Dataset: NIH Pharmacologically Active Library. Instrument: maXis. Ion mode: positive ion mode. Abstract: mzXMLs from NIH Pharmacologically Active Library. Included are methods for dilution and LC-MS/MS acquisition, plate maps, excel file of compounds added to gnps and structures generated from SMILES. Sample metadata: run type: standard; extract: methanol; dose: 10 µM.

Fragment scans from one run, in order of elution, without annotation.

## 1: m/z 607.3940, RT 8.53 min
495.262 100
439.202 62
605.410 57
383.143 49
327.079 36
605.492 35
129.991 24
176.134 22
336.953 22
440.205 22

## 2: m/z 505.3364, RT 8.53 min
505.331 100
463.306 41
184.887 35
503.431 32
503.330 25
483.918 24
203.087 24
275.165 22
291.315 22
316.308 22

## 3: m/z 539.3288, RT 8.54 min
497.278 100
498.282 38
441.217 29
499.284 16
442.212 12
539.324 11
537.324 8
319.792 7
415.986 5
537.526 5

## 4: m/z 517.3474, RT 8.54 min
363.169 100
251.047 96
307.109 59
515.434 35
308.110 27
475.275 22
364.178 22
515.350 20
121.092 19
515.272 18

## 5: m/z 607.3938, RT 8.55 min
495.265 100
327.071 65
439.193 59
383.143 50
605.423 49
604.405 43
136.060 41
364.979 35
266.984 32
307.113 31

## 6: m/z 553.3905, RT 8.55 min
553.383 100
551.365 45
550.625 44
201.130 32
108.082 29
551.628 29
135.121 27
187.913 25
381.377 25
386.208 25

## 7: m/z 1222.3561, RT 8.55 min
355.072 100
371.101 58
341.014 54
359.026 54
429.089 48
357.071 46
266.998 38
281.053 37
431.078 37
343.012 36

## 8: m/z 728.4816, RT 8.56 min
685.435 100
686.438 79
122.096 43
124.085 32
495.270 29
687.438 26
551.310 24
78.110 18
725.163 18
122.117 17

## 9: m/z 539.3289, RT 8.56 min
497.280 100
498.278 50
441.218 21
539.324 19
537.332 17
442.212 16
537.407 14
259.786 13
197.967 12
215.090 12

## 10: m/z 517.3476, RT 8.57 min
363.174 100
251.048 72
515.375 48
97.097 44
514.416 40
515.418 39
515.454 35
251.140 35
136.083 33
276.931 33

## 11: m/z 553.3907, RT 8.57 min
551.367 100
550.620 54
433.355 35
137.135 34
509.371 33
265.187 29
108.084 28
255.254 28
550.388 28
209.142 27

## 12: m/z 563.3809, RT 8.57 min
563.377 100
561.399 24
282.286 20
158.965 18
450.224 18
231.066 16
337.092 13
387.194 13
560.477 13
561.235 13
